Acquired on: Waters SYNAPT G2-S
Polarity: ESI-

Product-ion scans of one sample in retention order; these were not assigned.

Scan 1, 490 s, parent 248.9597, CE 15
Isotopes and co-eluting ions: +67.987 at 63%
* 51.0049 4834
* 53.9588 4333
* 120.1459 5834
* 129.8321 4665
* 149.1774 3833
* 180.0827 3833
* 189.2411 5497
* 199.7912 7997
* 204.9982 9999
* 213.0937 5668
* 219.1863 4499
* 229.7920 4167
* 230.1232 3833
* 237.1004 9501

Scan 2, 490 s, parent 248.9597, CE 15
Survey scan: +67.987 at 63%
* 181.9854 4648
* 231.1071 9999
* 232.1090 2394

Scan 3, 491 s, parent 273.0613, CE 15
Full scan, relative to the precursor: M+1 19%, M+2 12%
* 118.9623 2861
* 120.9417 1586
* 134.9571 6371
* 136.9729 1794
* 178.0772 884
* 222.0095 1482
* 229.0469 780
* 237.0382 2807
* 238.0406 756
* 239.0377 910
* 255.0441 1902
* 255.0506 9999
* 256.0574 4733
* 265.9001 1014

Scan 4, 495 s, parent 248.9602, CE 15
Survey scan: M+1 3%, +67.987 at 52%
* 86.8747 1489
* 90.0357 1861
* 91.0298 1329
* 92.1234 1485
* 122.0206 1861
* 123.0677 1437
* 130.8247 9999
* 142.8965 2021
* 180.9242 1437
* 181.8566 1329
* 185.9009 3086
* 190.2172 2446
* 196.9166 3457
* 234.0907 2127

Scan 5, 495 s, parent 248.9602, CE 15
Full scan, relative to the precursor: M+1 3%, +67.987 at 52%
* 148.9030 6450
* 180.9090 9999
* 212.1011 6127
* 213.0941 9032
* 232.9365 6127

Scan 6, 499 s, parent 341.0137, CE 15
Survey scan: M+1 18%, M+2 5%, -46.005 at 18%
* 74.9922 2125
* 102.9440 1450
* 114.9434 1113
* 131.8980 1484
* 132.9424 9999
* 162.8970 1080
* 207.8622 987
* 210.8817 978
* 229.0190 1450
* 250.8410 3037
* 251.0192 5161
* 251.0266 4038
* 272.9364 1045
* 314.0240 1045

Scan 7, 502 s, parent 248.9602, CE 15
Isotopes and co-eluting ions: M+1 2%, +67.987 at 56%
* 74.9901 9999
* 112.9852 9166
* 137.1624 6666
* 156.0834 9166
* 207.0059 7083

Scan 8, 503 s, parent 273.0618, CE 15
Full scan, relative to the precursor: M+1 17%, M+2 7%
* 76.9721 1000
* 118.9623 2245
* 120.9423 2269
* 134.9580 9296
* 152.9667 1416
* 152.9709 1341
* 210.2139 1098
* 221.0084 1000
* 231.0748 1098
* 237.0396 9999
* 239.0333 1220
* 255.0507 6415
* 256.0553 3459
* 273.0597 1196

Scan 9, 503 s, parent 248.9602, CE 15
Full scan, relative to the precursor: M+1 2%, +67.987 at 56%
* 139.8978 9999
* 190.8782 5387
* 195.0607 4616
* 205.1581 6411

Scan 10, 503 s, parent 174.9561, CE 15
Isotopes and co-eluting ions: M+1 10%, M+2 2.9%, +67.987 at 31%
* 77.0366 8412
* 109.0695 9047
* 121.9013 6508
* 131.1072 2856
* 137.9035 9999
* 148.9085 2539

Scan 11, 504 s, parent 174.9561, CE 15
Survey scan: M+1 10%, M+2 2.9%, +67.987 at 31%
* 84.4727 9999
* 102.9722 3999
* 168.7255 3501

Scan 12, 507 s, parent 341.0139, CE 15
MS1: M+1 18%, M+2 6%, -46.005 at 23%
* 115.9206 1182
* 132.9412 7543
* 155.9140 1940
* 166.9907 1212
* 205.8573 2181
* 205.9082 1152
* 215.7889 3274
* 251.0199 9999
* 252.0202 3879
* 295.0045 1290
* 295.0131 2678
* 295.0338 1788
* 310.7690 1788
* 320.0653 2424

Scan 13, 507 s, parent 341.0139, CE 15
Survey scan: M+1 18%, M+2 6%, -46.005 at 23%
* 107.1439 1088
* 115.0230 1752
* 132.9417 5620
* 148.9045 1208
* 205.8562 1571
* 208.0991 1360
* 233.9455 3867
* 249.0028 1722
* 251.0198 9999
* 253.0007 1601
* 271.8249 1057
* 295.0070 5317
* 296.0112 1329
* 297.6816 1268

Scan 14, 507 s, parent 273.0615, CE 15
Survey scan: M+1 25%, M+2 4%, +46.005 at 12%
* 63.9454 1592
* 118.9619 4497
* 122.9723 3493
* 134.9572 6298
* 137.9756 4948
* 138.0190 1592
* 152.9693 9999
* 208.8690 1765
* 237.0394 9052
* 238.0405 3286
* 255.0514 7704
* 256.0525 4304
* 257.0553 2007
* 273.0608 1661

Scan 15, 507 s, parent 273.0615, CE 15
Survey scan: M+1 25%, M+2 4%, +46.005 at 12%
* 118.9644 3125
* 120.9403 3401
* 134.9574 5414
* 134.9609 1719
* 136.9721 1433
* 152.9659 2898
* 177.0739 1177
* 208.8682 1155
* 237.0400 5327
* 238.0455 1882
* 239.0333 1678
* 255.0511 9999
* 256.0508 6801
* 257.0491 1476

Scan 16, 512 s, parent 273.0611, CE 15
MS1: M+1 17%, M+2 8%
* 59.9466 955
* 76.9721 995
* 120.9600 650
* 134.9609 1474
* 176.0606 875
* 221.0090 796
* 231.8943 968
* 237.0428 4733
* 239.0212 1684
* 239.0358 1194
* 244.7304 650
* 255.0228 862
* 255.0502 9999
* 256.0590 743

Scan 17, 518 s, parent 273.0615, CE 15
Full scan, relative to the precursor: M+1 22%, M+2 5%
* 99.1309 969
* 120.9414 1416
* 134.9564 3242
* 136.9362 839
* 136.9740 857
* 152.9681 1639
* 206.1202 1993
* 210.2357 801
* 237.0409 7118
* 237.0462 1658
* 239.0399 1208
* 255.0505 9999
* 256.0526 1506
* 257.0527 1560

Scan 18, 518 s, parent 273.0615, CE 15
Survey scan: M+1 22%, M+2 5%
* 94.9806 1232
* 118.9628 1704
* 134.9573 7167
* 136.9728 862
* 152.9709 5995
* 173.0430 1191
* 208.8671 1294
* 221.0115 1467
* 237.0380 3342
* 237.0465 1085
* 238.0444 1909
* 255.0514 9999
* 256.0538 2614
* 257.0483 1540

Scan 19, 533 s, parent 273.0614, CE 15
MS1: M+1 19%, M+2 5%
* 119.9349 668
* 120.9404 682
* 134.9575 1865
* 134.9610 1108
* 135.9591 1266
* 152.9671 1848
* 161.0437 810
* 177.0721 975
* 177.0766 1172
* 210.2360 682
* 237.0426 3010
* 255.0504 9999
* 256.0500 1109
* 273.0611 768

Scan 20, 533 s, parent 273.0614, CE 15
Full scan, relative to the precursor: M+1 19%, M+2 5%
* 118.9634 2607
* 120.9400 2856
* 120.9448 1224
* 134.9576 7748
* 135.9951 1655
* 136.9734 1632
* 152.9671 6962
* 187.9540 1610
* 237.0394 5600
* 238.0415 3061
* 239.0423 1088
* 255.0515 9999
* 256.0536 3198
* 257.0480 2602

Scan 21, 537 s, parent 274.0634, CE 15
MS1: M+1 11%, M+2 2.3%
* 98.9878 2766
* 118.9635 6118
* 119.9330 3349
* 120.9615 2863
* 134.9578 3398
* 135.9577 2671
* 137.9723 2427
* 152.9675 4902
* 178.0794 2185
* 237.0408 4028
* 238.0436 4514
* 255.0500 7377
* 256.0496 9999
* 257.0505 3252

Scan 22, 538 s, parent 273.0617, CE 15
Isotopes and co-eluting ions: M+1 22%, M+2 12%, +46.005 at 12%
* 74.9922 1267
* 119.9355 960
* 120.9422 1200
* 134.9520 1241
* 134.9590 2986
* 136.9724 1427
* 151.9872 933
* 152.9640 853
* 152.9683 2019
* 237.0403 5815
* 238.0427 1493
* 239.0167 1013
* 255.0514 9999
* 256.0515 970

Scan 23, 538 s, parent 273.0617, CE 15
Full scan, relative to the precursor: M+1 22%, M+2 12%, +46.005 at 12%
* 76.9708 1560
* 118.9624 2324
* 120.9415 2888
* 134.9582 4980
* 135.9554 1544
* 136.9738 1195
* 152.9679 2673
* 221.0089 3420
* 237.0408 3784
* 239.0167 1279
* 255.0499 9999
* 256.0538 3652
* 257.0521 1044
* 257.0577 1031

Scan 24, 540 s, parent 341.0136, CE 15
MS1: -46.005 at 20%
* 130.9235 1299
* 132.9420 4670
* 161.8967 1244
* 204.8564 920
* 205.8590 1948
* 206.8540 1813
* 208.0370 1759
* 221.8781 1028
* 224.8575 1055
* 251.0173 9999
* 252.2536 1055
* 276.0580 1109
* 325.1379 839
* 325.1815 839

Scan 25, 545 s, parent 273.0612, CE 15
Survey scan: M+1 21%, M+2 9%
* 63.9467 899
* 76.9694 934
* 94.9791 934
* 118.9622 1072
* 120.9415 1919
* 134.9563 2634
* 152.9687 1193
* 177.0772 934
* 237.0417 4235
* 238.0415 1296
* 239.0188 1919
* 255.0501 9999
* 256.0547 2820
* 257.0536 2075

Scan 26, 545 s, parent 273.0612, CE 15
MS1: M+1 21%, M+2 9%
* 118.9630 3169
* 119.9349 903
* 121.9398 784
* 134.9581 5585
* 136.9548 767
* 151.0585 767
* 152.9663 1592
* 208.8660 1175
* 226.0841 920
* 237.0415 6235
* 238.0376 903
* 255.0502 9999
* 256.0525 4035
* 257.0486 835

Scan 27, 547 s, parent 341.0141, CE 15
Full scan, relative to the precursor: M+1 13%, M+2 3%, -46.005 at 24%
* 76.9214 2097
* 78.0840 3025
* 132.9419 4145
* 157.8255 2146
* 162.8938 2243
* 178.1016 2976
* 190.0783 2585
* 199.0412 2341
* 205.8586 2048
* 224.1980 2585
* 251.0191 9999
* 252.0150 2390
* 263.0589 2097
* 322.0569 2927

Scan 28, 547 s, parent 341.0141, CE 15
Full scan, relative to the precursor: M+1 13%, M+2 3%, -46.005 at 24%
* 130.9264 1260
* 132.9410 7319
* 134.0160 1222
* 137.0242 1854
* 148.9032 2220
* 148.9357 1193
* 162.8929 4011
* 206.2106 1293
* 220.8801 2254
* 226.8817 1459
* 228.1052 2220
* 251.0197 9999
* 295.0085 1260
* 327.0315 1260

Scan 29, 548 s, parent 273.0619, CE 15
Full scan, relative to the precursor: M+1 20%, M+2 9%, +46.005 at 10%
* 118.9635 1028
* 120.9419 887
* 134.9568 5776
* 135.9576 986
* 136.9730 732
* 150.9891 803
* 152.9665 1803
* 237.0402 3503
* 239.0356 944
* 255.0501 9999
* 256.0485 741
* 256.0579 1048
* 257.0503 929
* 273.0629 1930

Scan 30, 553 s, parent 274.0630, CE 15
* 107.0214 1561
* 118.9626 1243
* 120.9422 2697
* 128.1115 1402
* 134.9568 2355
* 135.9512 1202
* 152.9693 1482
* 194.9532 1428
* 233.2479 1296
* 237.0433 4365
* 238.0412 1428
* 255.0513 9999
* 256.0499 1786
* 257.0457 4206

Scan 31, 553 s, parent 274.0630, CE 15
* 93.0004 3047
* 94.9816 9921
* 118.9621 9999
* 121.9398 7812
* 134.9582 8280
* 136.9549 3906
* 152.9686 7612
* 237.0413 5312
* 239.0358 3335
* 239.0461 3889
* 255.0501 6796
* 256.0512 7265
* 257.0480 3906
* 258.0486 2812

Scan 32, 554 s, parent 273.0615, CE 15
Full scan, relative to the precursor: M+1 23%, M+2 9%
* 63.9027 580
* 94.9807 634
* 120.9414 978
* 134.9577 2795
* 138.9735 924
* 152.9675 3159
* 155.9649 570
* 159.8235 699
* 174.0184 570
* 237.0414 3535
* 255.0502 9999
* 256.0517 2573
* 257.0510 1138
* 270.9289 860

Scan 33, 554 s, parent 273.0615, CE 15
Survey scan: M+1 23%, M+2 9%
* 118.9637 402
* 120.9417 365
* 129.0952 395
* 134.9576 2629
* 135.9568 482
* 152.9688 431
* 182.8294 292
* 210.8810 431
* 221.0100 314
* 237.0415 2541
* 239.0204 826
* 255.0533 9999
* 256.0417 462
* 256.0570 310

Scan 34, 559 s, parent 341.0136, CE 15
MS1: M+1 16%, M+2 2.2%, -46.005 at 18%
* 120.9041 619
* 132.9415 4477
* 148.9359 840
* 166.1328 861
* 189.8501 1601
* 207.8621 2101
* 220.8821 620
* 234.9052 640
* 246.9837 600
* 251.0180 9999
* 252.0140 821
* 274.8541 740
* 286.9130 1221
* 295.0107 1141

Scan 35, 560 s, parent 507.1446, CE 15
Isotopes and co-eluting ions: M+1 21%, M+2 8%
* 325.9541 1135
* 361.2045 1030
* 371.0662 1274
* 397.9504 820
* 415.1334 9999
* 416.1359 4834
* 417.1340 2705
* 427.3759 1308
* 430.0631 1100
* 434.9310 1432
* 444.0949 908
* 461.1362 3340
* 462.1423 1623
* 507.1441 4294

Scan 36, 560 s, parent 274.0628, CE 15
* 76.9695 1327
* 120.9402 1276
* 134.9569 5869
* 135.9574 2066
* 136.9697 1434
* 153.0018 1479
* 177.0744 1505
* 237.0398 5434
* 238.0435 1556
* 255.0516 9999
* 256.0513 3474
* 256.0635 1805
* 257.0331 1505
* 257.0452 1666

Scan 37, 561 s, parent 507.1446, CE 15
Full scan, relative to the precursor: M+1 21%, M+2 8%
* 305.0768 1711
* 307.9547 2012
* 308.9671 3423
* 323.9831 1532
* 374.1180 1442
* 374.9805 1442
* 413.1147 2210
* 413.6891 1411
* 415.1342 9999
* 416.1376 5527
* 444.0891 1921
* 461.1392 5917
* 462.1431 3484
* 507.1452 2282

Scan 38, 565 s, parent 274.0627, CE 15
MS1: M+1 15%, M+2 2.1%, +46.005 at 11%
* 52.9764 1881
* 94.9033 1568
* 95.9798 1837
* 134.9567 1647
* 135.1487 2116
* 136.9730 2196
* 173.7877 1489
* 177.0741 1608
* 184.9078 3020
* 237.0412 9252
* 255.0498 9999
* 256.0533 6611
* 257.0435 3881
* 258.0444 2116

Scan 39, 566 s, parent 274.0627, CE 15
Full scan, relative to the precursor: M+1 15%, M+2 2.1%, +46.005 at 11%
* 76.9866 889
* 118.0726 1153
* 118.9626 2595
* 120.9440 1130
* 134.9581 2619
* 136.9527 1394
* 152.9695 2668
* 153.9664 1490
* 237.0429 1322
* 238.0436 1373
* 239.0338 1202
* 255.0520 9999
* 256.0555 2235
* 257.0469 2138

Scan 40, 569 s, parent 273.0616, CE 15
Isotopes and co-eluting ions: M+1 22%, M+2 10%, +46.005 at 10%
* 80.9767 740
* 118.9635 577
* 119.0297 519
* 120.9444 779
* 134.9572 3327
* 136.9625 510
* 151.9816 635
* 152.9678 2788
* 184.0101 567
* 236.1431 693
* 237.0405 4550
* 255.0500 9999
* 256.0505 685
* 257.0505 2673

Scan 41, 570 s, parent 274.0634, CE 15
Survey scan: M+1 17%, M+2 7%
* 116.9473 3254
* 120.9398 1570
* 134.9575 5053
* 135.9571 1770
* 136.9531 2312
* 153.9303 1998
* 176.8795 2627
* 229.1479 1798
* 237.0445 4709
* 238.0428 6225
* 240.0280 3767
* 255.0514 9999
* 256.0545 2712
* 257.0453 4277

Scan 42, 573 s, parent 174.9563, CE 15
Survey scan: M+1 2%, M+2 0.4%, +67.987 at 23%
* 55.9754 3225
* 86.9765 9677
* 130.9675 9999
* 132.0576 3064

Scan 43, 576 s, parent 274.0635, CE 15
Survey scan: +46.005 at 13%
* 76.9711 3059
* 118.9647 1776
* 134.9579 9999
* 136.9739 2210
* 152.9673 4626
* 161.0373 2007
* 163.0224 1871
* 237.0258 1565
* 237.0398 9169
* 238.0448 2279
* 255.0523 8705
* 256.0547 4729
* 257.0323 2109
* 257.0649 3945

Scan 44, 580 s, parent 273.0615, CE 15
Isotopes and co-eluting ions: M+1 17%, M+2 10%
* 117.1337 620
* 118.9634 2556
* 134.9581 4682
* 136.9739 1066
* 142.0566 651
* 152.9682 2856
* 177.0750 627
* 185.7760 900
* 237.0389 3213
* 238.0402 1119
* 239.0180 961
* 255.0511 9999
* 256.0486 1006
* 257.0460 675

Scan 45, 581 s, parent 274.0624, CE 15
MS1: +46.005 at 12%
* 118.9639 1780
* 120.9418 2888
* 121.9425 1620
* 134.9584 2834
* 152.9686 3039
* 195.1919 1559
* 206.1835 1959
* 237.0426 4777
* 255.0522 9999
* 256.0466 3029
* 256.0548 2247
* 256.1116 2119
* 257.0480 3022
* 262.1978 1539

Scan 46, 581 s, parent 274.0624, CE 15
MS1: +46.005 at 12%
* 120.9403 1922
* 120.9445 1416
* 134.9578 3435
* 135.9573 2815
* 136.9537 2014
* 152.9687 5463
* 177.0726 1422
* 237.0403 5776
* 238.0421 1689
* 255.0516 9999
* 256.0433 1114
* 256.0499 2206
* 256.0562 1843
* 257.0475 2292

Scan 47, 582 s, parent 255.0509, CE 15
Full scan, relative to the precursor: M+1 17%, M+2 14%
* 57.8979 3122
* 59.9855 7162
* 96.9632 3698
* 115.1360 4970
* 115.8722 9999
* 116.0900 7743
* 122.9716 3296
* 140.0914 5029
* 147.9649 2890
* 182.8330 2832
* 198.8181 2717
* 211.9272 3469
* 238.0413 3005
* 243.0130 5434

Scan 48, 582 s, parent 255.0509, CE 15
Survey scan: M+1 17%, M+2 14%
* 94.9991 3882
* 102.9452 2829
* 119.9617 3018
* 131.0542 5281
* 135.9545 7736
* 136.9703 4338
* 166.9621 9053
* 169.0304 4527
* 187.1359 3772
* 190.9965 3584
* 221.0058 7359
* 238.0403 8867
* 238.0958 4904
* 255.0515 9999

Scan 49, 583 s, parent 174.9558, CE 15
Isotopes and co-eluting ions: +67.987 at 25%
* 130.9645 9999
* 157.9068 4375

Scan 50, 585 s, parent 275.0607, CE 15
* 117.0411 1611
* 135.9614 1495
* 136.9556 4326
* 154.9652 3881
* 223.0131 3396
* 232.9258 2385
* 237.0394 1617
* 239.0358 8974
* 256.0527 9999
* 256.0626 1805
* 256.0708 1727
* 257.0461 4438
* 257.0547 6640
* 258.0513 1495

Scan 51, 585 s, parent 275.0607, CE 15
* 78.9685 1592
* 95.9795 1742
* 118.9598 2153
* 139.9518 2976
* 143.9435 1774
* 153.9647 1836
* 154.9647 2058
* 189.7983 3103
* 238.0424 3325
* 239.0373 2685
* 241.0244 1994
* 256.0468 1864
* 256.0549 6528
* 257.0493 9999

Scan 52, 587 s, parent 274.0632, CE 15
* 66.0842 1959
* 67.0217 2137
* 70.0619 1959
* 120.9410 2304
* 134.9578 5278
* 135.9568 1784
* 136.9738 1803
* 152.9677 4467
* 177.1273 3176
* 237.0406 4348
* 238.0405 2324
* 255.0503 9999
* 256.0530 4270
* 257.0492 2002

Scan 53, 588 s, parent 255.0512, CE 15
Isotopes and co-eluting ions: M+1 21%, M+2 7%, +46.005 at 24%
* 93.0006 4431
* 97.0659 7846
* 99.0441 9491
* 118.9629 9237
* 119.0507 4936
* 121.9303 4304
* 121.9425 6454
* 138.9399 5444
* 193.0386 4431
* 221.0062 3584
* 221.0115 3884
* 237.0410 9999
* 238.0570 4809
* 241.0192 3672

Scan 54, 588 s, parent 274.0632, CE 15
* 76.9707 1372
* 118.9634 4245
* 119.9364 1345
* 120.9414 2654
* 134.9573 6601
* 152.9692 3408
* 222.0125 1880
* 235.0277 1872
* 237.0410 7480
* 238.0403 2414
* 239.0161 1842
* 255.0502 9999
* 256.0488 2129
* 256.0589 2445

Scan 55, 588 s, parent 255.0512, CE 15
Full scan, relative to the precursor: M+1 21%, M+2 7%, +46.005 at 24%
* 57.9623 1716
* 64.0429 1691
* 108.0219 3508
* 114.0915 1642
* 118.9614 1268
* 120.9584 4553
* 148.8826 1119
* 159.0482 1343
* 190.0902 2164
* 235.0241 7387
* 237.0402 9999
* 238.0423 2685
* 239.0328 2986
* 240.0240 1119

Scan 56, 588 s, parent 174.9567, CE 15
* 51.8463 4834
* 57.9009 2634
* 58.4324 2878
* 58.4740 2273
* 68.7750 6816
* 83.1575 4243
* 86.6108 7880
* 120.0393 9999
* 138.3515 9394
* 149.0859 2273

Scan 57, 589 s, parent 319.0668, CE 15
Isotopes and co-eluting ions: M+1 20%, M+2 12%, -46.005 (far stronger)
* 95.0010 398
* 120.9419 417
* 120.9473 297
* 134.9569 771
* 152.9663 521
* 174.9589 368
* 177.0740 271
* 216.8418 357
* 222.0149 409
* 237.0421 1765
* 255.0518 9999
* 256.0504 1083
* 257.0474 562
* 273.0607 4721

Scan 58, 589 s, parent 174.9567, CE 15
* 65.5897 9999

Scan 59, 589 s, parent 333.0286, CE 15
* 56.0462 5078
* 113.1474 8344
* 117.9479 8588
* 147.8929 4877
* 194.9234 5961
* 287.8475 7861
* 289.2992 4355
* 292.2812 4314
* 292.7399 6078
* 301.0966 6572
* 302.9227 5244
* 315.0182 9071
* 320.7923 4516
* 333.0290 9999

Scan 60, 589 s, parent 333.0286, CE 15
* 134.1754 2347
* 180.9093 1990
* 194.9252 3215
* 195.9231 5151
* 197.9472 2347
* 212.9285 2193
* 212.9485 2202
* 218.0577 2347
* 227.1078 2500
* 297.0063 6376
* 314.9949 3010
* 315.0177 9999
* 316.0181 3366
* 333.0294 6201

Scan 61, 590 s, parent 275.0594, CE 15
* 99.0478 4091
* 101.1098 5058
* 102.0507 4909
* 115.9643 3879
* 117.0411 5576
* 134.9594 3696
* 136.9525 4077
* 177.8900 3303
* 184.0153 3120
* 203.2412 2910
* 209.1545 2939
* 213.7772 3213
* 239.0437 2968
* 256.0532 9999

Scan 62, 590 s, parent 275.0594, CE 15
* 120.9438 2092
* 120.9599 1196
* 122.9369 1251
* 134.9576 2368
* 135.9555 1379
* 152.9695 2368
* 153.9655 1149
* 176.0605 1310
* 193.1052 1241
* 238.0378 2492
* 239.0365 1204
* 239.0450 3737
* 256.0542 1723
* 257.0473 9999

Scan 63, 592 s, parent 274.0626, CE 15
* 91.0129 928
* 102.0876 1039
* 118.9625 2484
* 120.9422 2759
* 134.9586 4721
* 135.9568 928
* 152.9684 4074
* 220.0420 1272
* 237.0391 4724
* 238.0416 2895
* 239.0384 1233
* 255.0505 9999
* 256.0546 7275
* 257.0483 2619

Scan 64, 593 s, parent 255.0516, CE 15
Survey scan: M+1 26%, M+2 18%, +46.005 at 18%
* 72.9363 4472
* 100.9345 8158
* 119.9348 2339
* 134.9031 2368
* 136.9755 2895
* 140.9406 3684
* 151.0413 2368
* 178.8259 1974
* 186.9991 3684
* 210.1503 5000
* 230.1172 9999
* 237.0406 6445
* 238.0048 2106
* 255.0512 5527

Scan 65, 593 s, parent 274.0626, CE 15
* 94.9804 2002
* 121.9415 936
* 134.9579 6694
* 135.9559 997
* 136.9570 1402
* 136.9728 903
* 152.9671 840
* 177.0776 1300
* 237.0413 5610
* 238.0406 2236
* 239.0195 1023
* 255.0508 9999
* 256.0520 4421
* 257.0468 3503

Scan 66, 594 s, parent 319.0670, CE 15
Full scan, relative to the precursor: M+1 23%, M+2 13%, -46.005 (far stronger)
* 118.9621 767
* 134.9574 1388
* 135.9592 704
* 136.9741 516
* 138.9690 482
* 152.9693 893
* 237.0416 1487
* 239.0200 393
* 255.0512 9999
* 256.0535 1116
* 257.0450 649
* 257.0509 1391
* 273.0612 3930
* 274.0616 1078

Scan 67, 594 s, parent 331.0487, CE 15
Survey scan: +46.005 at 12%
* 136.9378 3715
* 180.9112 2922
* 194.9238 8095
* 196.9417 9999
* 239.0498 2580
* 241.0653 6205
* 257.0584 2903
* 275.9048 3921
* 285.0528 8500
* 297.0061 5346
* 313.0380 9276
* 315.0210 6518
* 316.0156 4938
* 331.0500 7944

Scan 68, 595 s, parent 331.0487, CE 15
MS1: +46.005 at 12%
* 120.9706 1661
* 150.9895 2624
* 194.9240 9999
* 212.9328 2868
* 212.9387 1562
* 239.0481 2683
* 241.0622 1428
* 260.0554 1837
* 284.9803 1604
* 285.0550 4140
* 287.1189 1720
* 291.1561 1371
* 314.0034 1720
* 315.0204 2103

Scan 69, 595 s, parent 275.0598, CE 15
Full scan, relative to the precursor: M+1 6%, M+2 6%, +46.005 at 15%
* 55.9032 5117
* 122.9392 3200
* 136.9557 4289
* 141.9244 2971
* 171.0291 2905
* 171.1566 3200
* 187.2323 3134
* 205.0036 5014
* 230.9087 3169
* 239.0392 3564
* 241.0169 3630
* 256.0513 9999
* 257.0448 3762
* 273.2290 3894

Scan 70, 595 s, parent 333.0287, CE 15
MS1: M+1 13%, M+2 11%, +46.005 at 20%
* 72.0215 1935
* 136.9381 2467
* 156.8961 4257
* 194.9242 6288
* 196.9326 2031
* 201.8599 2080
* 212.9344 3820
* 287.0486 3676
* 297.0037 3435
* 315.0000 1742
* 315.0165 9569
* 315.0420 2031
* 316.0077 1983
* 333.0268 9999

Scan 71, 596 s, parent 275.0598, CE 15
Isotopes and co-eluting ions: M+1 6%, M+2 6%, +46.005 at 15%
* 76.9698 2473
* 120.9419 2400
* 120.9587 4797
* 135.9574 4838
* 136.9547 5903
* 154.9621 2842
* 231.8935 1810
* 238.0411 6689
* 239.0228 2558
* 239.0381 3737
* 255.0528 1968
* 256.0513 3029
* 257.0508 9999
* 273.1677 2203

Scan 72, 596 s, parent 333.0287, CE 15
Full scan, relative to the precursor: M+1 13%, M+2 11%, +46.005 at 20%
* 98.0418 2077
* 136.9370 2666
* 154.9510 4094
* 155.9485 1737
* 156.8951 3845
* 194.9239 2981
* 209.9476 1612
* 212.9378 1675
* 282.9731 1365
* 297.0072 3567
* 308.8192 2077
* 315.0191 2114
* 316.0247 1643
* 333.0287 9999

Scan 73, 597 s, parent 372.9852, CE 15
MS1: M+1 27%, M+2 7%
* 152.9717 7865
* 161.0445 2968
* 177.0751 3906
* 306.9617 3855
* 308.9686 6284
* 309.9717 3625
* 310.9874 9491
* 324.9694 5410
* 326.9783 7006
* 326.9841 7265
* 327.9808 3620
* 327.9898 3642
* 328.9961 9999
* 331.0444 3957

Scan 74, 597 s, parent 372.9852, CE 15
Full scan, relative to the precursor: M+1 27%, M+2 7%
* 184.0807 2251
* 191.8650 4502
* 192.9058 2095
* 194.8894 2146
* 207.8947 2408
* 222.9192 3403
* 252.2007 2617
* 313.0499 2512
* 324.9572 2983
* 326.9814 3698
* 327.9871 8349
* 328.9948 9999
* 336.9092 9735
* 337.2199 2983

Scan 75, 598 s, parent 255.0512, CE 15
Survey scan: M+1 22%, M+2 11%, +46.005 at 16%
* 76.9692 2378
* 113.0989 3427
* 118.9392 2517
* 118.9602 4755
* 120.9426 3706
* 120.9537 2656
* 122.9385 2517
* 128.0330 2588
* 134.9583 5663
* 138.9682 2447
* 178.0501 2168
* 208.9713 2237
* 237.0397 9999
* 255.0532 4406

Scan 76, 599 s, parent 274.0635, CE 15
* 116.9482 811
* 118.9635 1218
* 120.9425 2290
* 126.0005 798
* 134.9576 4777
* 135.9586 1117
* 136.9736 1273
* 152.9684 2383
* 237.0408 4504
* 238.0420 4099
* 239.0214 1675
* 255.0510 9999
* 256.0525 5849
* 257.0471 3259

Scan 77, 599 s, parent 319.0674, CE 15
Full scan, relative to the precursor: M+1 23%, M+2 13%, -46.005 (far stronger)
* 94.9806 764
* 118.9627 638
* 120.9420 900
* 134.9578 1506
* 135.9586 544
* 136.9726 712
* 152.9686 1052
* 237.0404 2387
* 255.0506 9999
* 256.0531 2837
* 257.0487 430
* 273.0616 1940
* 274.0634 901
* 275.0656 377

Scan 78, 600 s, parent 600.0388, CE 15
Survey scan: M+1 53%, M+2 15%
* 241.0097 651
* 283.2623 1193
* 284.2616 1142
* 342.8513 573
* 439.1175 666
* 442.9217 465
* 446.8994 503
* 462.9436 3757
* 528.2744 418
* 582.0355 1305
* 583.0230 677
* 583.0439 493
* 584.0310 505
* 600.0410 9999

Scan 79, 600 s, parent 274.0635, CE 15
* 118.9632 2563
* 119.9344 842
* 120.9426 778
* 134.9576 5112
* 135.9593 2907
* 136.9549 870
* 136.9733 1922
* 152.9671 2915
* 237.0397 3967
* 238.0403 1167
* 239.0260 785
* 255.0516 9999
* 256.0526 4882
* 257.0491 2026

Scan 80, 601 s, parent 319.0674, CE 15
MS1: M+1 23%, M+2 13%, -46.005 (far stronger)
* 94.9820 365
* 118.9630 570
* 120.9415 879
* 134.9575 1523
* 136.9733 341
* 152.9682 1506
* 237.0408 3530
* 238.0421 466
* 239.0251 368
* 255.0508 9999
* 256.0519 1881
* 257.0514 1472
* 273.0616 3442
* 274.0567 586

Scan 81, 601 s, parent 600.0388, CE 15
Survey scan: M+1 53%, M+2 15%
* 152.9976 2292
* 221.9490 653
* 241.0108 754
* 283.2639 2925
* 342.8465 763
* 357.8755 874
* 384.9699 583
* 462.9424 2785
* 567.0035 954
* 582.0220 844
* 583.0266 684
* 584.0344 774
* 585.0224 593
* 600.0385 9999

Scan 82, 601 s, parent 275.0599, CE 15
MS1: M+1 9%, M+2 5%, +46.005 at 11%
* 56.9429 7831
* 58.0141 7904
* 74.0964 7055
* 75.0168 3940
* 75.9923 4184
* 77.0930 3952
* 78.8773 4211
* 153.9708 5058
* 239.0365 7162
* 248.0979 4543
* 256.0505 9999
* 256.0564 4404
* 257.0486 5566
* 272.2450 4357

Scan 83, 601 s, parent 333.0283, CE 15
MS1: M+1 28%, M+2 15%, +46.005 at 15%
* 136.9396 3083
* 180.9063 2863
* 194.9272 3906
* 195.9252 3125
* 231.9058 2386
* 232.1139 4035
* 242.0198 2863
* 286.9783 3383
* 297.0080 4514
* 314.0384 2344
* 315.0150 9999
* 315.0228 2524
* 315.0362 3894
* 333.0279 5986

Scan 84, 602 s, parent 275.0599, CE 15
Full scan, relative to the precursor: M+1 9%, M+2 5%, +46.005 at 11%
* 76.9705 2178
* 134.9564 4555
* 135.9585 2272
* 136.9549 1610
* 136.9623 1576
* 154.9644 2240
* 211.0834 2091
* 238.0367 2632
* 238.0427 7597
* 239.0371 7304
* 241.0177 2578
* 256.0492 9638
* 256.0562 1728
* 257.0503 9999

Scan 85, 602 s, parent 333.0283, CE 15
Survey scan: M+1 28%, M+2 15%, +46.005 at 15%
* 107.0510 6357
* 142.8898 3244
* 156.0693 3379
* 182.9095 2267
* 194.9241 5995
* 243.8756 2578
* 297.0071 7118
* 300.0050 2223
* 315.0152 9999
* 315.0229 2717
* 315.0450 3037
* 317.0052 2267
* 321.1770 2756
* 333.0296 5288

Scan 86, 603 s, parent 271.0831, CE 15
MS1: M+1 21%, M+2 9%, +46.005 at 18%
* 94.9821 736
* 118.9629 2145
* 120.9419 1273
* 134.9580 4079
* 136.9730 1328
* 152.9686 2685
* 161.0428 562
* 192.9410 619
* 199.2363 605
* 221.0099 915
* 237.0398 4470
* 239.0209 569
* 255.0516 9999
* 256.0531 1554

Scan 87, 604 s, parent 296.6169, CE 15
* 55.9408 5097
* 96.9602 9999
* 106.9831 5488
* 119.0482 5292
* 124.0085 4509
* 132.9399 4072
* 139.0379 7841
* 155.1062 3725
* 181.0634 5292
* 183.0173 4707
* 192.0400 6469
* 223.1361 3725
* 254.0736 4118
* 271.0793 4707

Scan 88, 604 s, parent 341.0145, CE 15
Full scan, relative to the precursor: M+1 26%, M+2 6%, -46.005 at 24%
* 132.9394 2915
* 134.9567 1999
* 147.0454 1492
* 158.0832 1457
* 161.8956 1728
* 162.8928 3999
* 204.8591 2983
* 222.8825 1356
* 237.9049 1423
* 249.0029 2610
* 251.0201 9999
* 252.0176 2373
* 260.1063 1763
* 295.0083 5082

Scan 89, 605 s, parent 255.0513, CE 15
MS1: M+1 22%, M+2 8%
* 93.0024 3457
* 102.9504 9721
* 118.9623 3083
* 120.9413 2802
* 134.9590 3076
* 136.9754 2690
* 195.0847 4111
* 222.0074 2524
* 229.9743 2524
* 236.0373 3552
* 237.0390 9999
* 238.1548 3645
* 239.0226 2710
* 239.0463 3457

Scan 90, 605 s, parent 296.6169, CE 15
* 73.0298 3650
* 79.9584 3332
* 81.0366 3808
* 96.9594 9999
* 101.0054 2856
* 136.9729 3650
* 141.0364 5556
* 228.0747 4126
* 229.7782 5556
* 237.0394 4919
* 238.9830 3808
* 252.0700 3015
* 281.1186 8886
* 281.8789 5239

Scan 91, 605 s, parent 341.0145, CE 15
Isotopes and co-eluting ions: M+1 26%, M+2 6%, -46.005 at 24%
* 132.9376 1860
* 132.9423 3540
* 162.8949 1043
* 164.8970 2556
* 173.0337 1064
* 195.2496 1452
* 204.8564 900
* 205.8591 1964
* 210.9592 1023
* 221.8765 920
* 246.9893 3027
* 249.0033 920
* 251.0189 9999
* 262.7455 1289
